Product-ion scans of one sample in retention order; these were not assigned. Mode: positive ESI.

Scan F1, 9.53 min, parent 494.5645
idx,Ion m/z,I
1,85.1015,33
2,101.0672,24
3,121.0975,27
4,127.1096,31
5,132.0995,25
6,215.2028,28
7,220.2154,26
8,270.3125,44
9,301.1995,29
10,494.5634,999

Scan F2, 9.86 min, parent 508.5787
idx,Ion m/z,I
1,101.0693,158
2,133.0999,211
3,240.2356,156
4,254.2792,280
5,256.2969,220
6,271.8542,161
7,452.2142,140
8,467.3326,147
9,493.5825,170
10,508.5805,999

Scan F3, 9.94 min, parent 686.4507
idx,Ion m/z,I
1,97.0900,277
2,120.9643,416
3,133.0839,347
4,164.0076,803
5,167.9623,285
6,325.2706,285
7,523.4695,453
8,549.4905,453
9,643.4255,290
10,686.4446,999

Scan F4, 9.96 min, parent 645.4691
idx,Ion m/z,I
1,95.1296,162
2,137.0622,182
3,205.1145,167
4,239.2321,193
5,311.2666,162
6,333.2563,247
7,471.3547,170
8,558.5074,173
9,643.2812,190
10,645.4684,999

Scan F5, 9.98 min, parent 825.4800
idx,Ion m/z,I
1,144.0686,136
2,184.0714,818
3,206.0523,231
4,252.2710,121
5,276.2342,144
6,282.2867,140
7,305.9778,999
8,306.9792,140
9,667.4938,153
10,825.4798,236

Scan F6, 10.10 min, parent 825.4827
idx,Ion m/z,I
1,184.0721,999
2,185.0828,173
3,264.2692,289
4,305.9792,816
5,364.3571,173
6,630.6171,301
7,632.6381,199
8,642.5917,215
9,648.6407,215
10,825.4757,481

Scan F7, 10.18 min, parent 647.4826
idx,Ion m/z,I
1,115.0861,156
2,265.2545,150
3,395.2813,139
4,496.3954,143
5,603.8629,141
6,614.6672,147
7,644.5312,247
8,644.5695,154
9,645.4595,262
10,647.4852,999

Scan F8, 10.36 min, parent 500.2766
idx,Ion m/z,I
1,90.9781,238
2,123.0501,302
3,127.1051,228
4,132.1064,242
5,255.1507,221
6,316.1004,252
7,496.5784,231
8,497.5760,298
9,498.4477,298
10,500.2731,999

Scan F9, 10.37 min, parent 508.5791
idx,Ion m/z,I
1,109.0656,67
2,153.1010,69
3,241.1917,62
4,254.2793,103
5,304.1533,71
6,397.3865,62
7,492.5482,83
8,506.5132,94
9,506.5658,75
10,508.5806,999

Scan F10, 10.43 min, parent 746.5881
idx,Ion m/z,I
1,184.0708,999
2,184.1047,87
3,195.0039,125
4,197.0838,105
5,308.2954,128
6,339.2822,134
7,603.5343,331
8,604.5364,131
9,605.5527,191
10,744.5375,99

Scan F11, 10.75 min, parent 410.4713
idx,Ion m/z,I
1,84.0815,88
2,87.9735,97
3,103.8867,140
4,139.0337,103
5,198.9974,109
6,200.1066,97
7,210.0496,99
8,242.2790,133
9,374.3087,88
10,410.4706,999

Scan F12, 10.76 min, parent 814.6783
idx,Ion m/z,I
1,74.0720,114
2,82.9479,108
3,102.1294,108
4,184.0716,999
5,185.0696,114
6,264.2686,346
7,635.6284,137
8,770.4670,121
9,797.4099,110
10,812.5064,132

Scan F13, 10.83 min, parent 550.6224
idx,Ion m/z,I
1,158.9588,189
2,240.2731,207
3,264.2652,168
4,267.2628,192
5,270.3147,275
6,282.3182,343
7,283.3136,163
8,443.9761,207
9,494.5589,234
10,550.6298,999

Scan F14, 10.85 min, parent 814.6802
idx,Ion m/z,I
1,79.0514,161
2,83.0584,150
3,184.0732,999
4,186.0819,178
5,214.0269,140
6,264.2698,157
7,321.2895,159
8,616.6095,176
9,638.6024,161
10,812.6169,146

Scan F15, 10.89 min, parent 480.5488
idx,Ion m/z,I
1,114.0541,125
2,254.2766,137
3,256.2677,163
4,264.2646,137
5,266.2914,145
6,323.3363,133
7,336.3566,179
8,340.3206,173
9,478.4183,222
10,480.5506,999

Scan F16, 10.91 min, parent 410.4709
idx,Ion m/z,I
1,113.0349,137
2,125.0692,117
3,176.0662,143
4,186.2150,107
5,213.0702,130
6,307.1901,115
7,341.2062,113
8,349.2914,109
9,398.8174,113
10,410.4664,999

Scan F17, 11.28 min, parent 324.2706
idx,Ion m/z,I
1,98.0049,94
2,99.0132,193
3,100.0166,92
4,102.0628,97
5,126.0322,92
6,182.0949,85
7,268.1757,89
8,279.0840,91
9,286.3015,85
10,324.2701,999

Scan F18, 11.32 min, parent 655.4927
idx,Ion m/z,I
1,90.9710,118
2,116.0740,135
3,117.0935,123
4,373.2414,123
5,378.9237,123
6,435.1707,109
7,447.3679,113
8,588.5316,391
9,652.5855,135
10,655.4939,999

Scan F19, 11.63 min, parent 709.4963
idx,Ion m/z,I
1,125.0893,143
2,145.9932,128
3,184.0742,176
4,186.0760,141
5,562.0029,133
6,641.5101,999
7,641.5912,143
8,642.5185,359
9,643.5198,128
10,669.4453,160

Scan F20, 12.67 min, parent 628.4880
idx,Ion m/z,I
1,47.9966,60
2,115.0821,56
3,153.9903,59
4,205.1032,57
5,226.9539,58
6,259.2476,63
7,313.2764,74
8,560.4998,999
9,561.5037,477
10,562.5089,122

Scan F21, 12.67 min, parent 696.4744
idx,Ion m/z,I
1,226.9505,102
2,264.2746,78
3,286.9584,76
4,343.0051,86
5,560.4990,999
6,561.5059,403
7,562.5134,217
8,575.5146,77
9,652.5833,73
10,694.6239,244

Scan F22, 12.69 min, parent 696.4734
idx,Ion m/z,I
1,133.0997,85
2,183.0621,90
3,560.4986,999
4,561.5048,615
5,562.5038,102
6,575.4904,85
7,576.5065,102
8,597.4822,82
9,617.5087,80
10,694.6240,237

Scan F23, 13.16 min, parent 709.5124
idx,Ion m/z,I
1,164.0043,299
2,184.0709,409
3,495.2656,621
4,551.3294,999
5,552.3323,433
6,571.4622,297
7,607.3872,577
8,608.3905,383
9,663.4570,717
10,664.4594,713

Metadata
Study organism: Homo sapiens
Acquired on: maXis
Preparation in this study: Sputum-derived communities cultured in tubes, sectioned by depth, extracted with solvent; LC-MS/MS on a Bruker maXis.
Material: sputum culture section
Treatment: untreated
Project: 3D WinCF Tubes
